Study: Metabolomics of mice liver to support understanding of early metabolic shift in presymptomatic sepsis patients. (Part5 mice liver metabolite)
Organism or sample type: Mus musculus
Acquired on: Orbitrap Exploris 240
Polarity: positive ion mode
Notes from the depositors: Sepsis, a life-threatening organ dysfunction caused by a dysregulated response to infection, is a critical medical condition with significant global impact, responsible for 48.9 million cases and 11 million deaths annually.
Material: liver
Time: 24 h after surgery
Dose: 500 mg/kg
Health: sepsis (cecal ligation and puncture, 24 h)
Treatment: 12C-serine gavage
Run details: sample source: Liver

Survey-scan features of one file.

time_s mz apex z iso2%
804 485.811 1.8e6 - -
804 503.822 1.0e6 - -
806 87.080 2.6e7 - -
812 485.811 2.4e6 - -
812 503.822 1.4e6 - -
814 163.977 1.1e6 - -
817 87.080 2.5e7 - -
819 101.096 5.1e6 - -
821 87.080 2.6e7 - -
821 73.065 6.3e6 - -
827 87.080 2.6e7 - -
830 87.080 2.6e7 - -
833 73.065 6.2e6 - -
833 132.958 1.9e6 - -
835 87.080 2.6e7 - -
837 73.065 6.2e6 - -
839 101.096 5.2e6 - -
842 87.080 2.6e7 - -
844 101.096 5.1e6 - -
850 87.080 2.5e7 - -
852 72.081 4.8e6 - -
854 485.811 6.8e6 - -
854 503.822 3.7e6 - -
854 294.920 2.3e6 - -
854 470.812 1.7e6 - -
854 483.816 1.3e6 - -
856 87.080 2.6e7 - -
856 73.065 6.3e6 - -
856 485.811 5.8e6 - -
856 503.822 3.2e6 - -
856 294.920 1.3e6 - -
860 87.080 2.6e7 - -
862 485.811 2.8e6 - -
862 503.822 1.4e6 - -
863 87.080 2.6e7 - -
873 101.096 5.2e6 - -
875 73.065 6.3e6 - -
877 312.326 2.9e6 1 -
881 87.080 2.6e7 - -
881 73.065 6.1e6 - -
897 87.080 2.5e7 - -
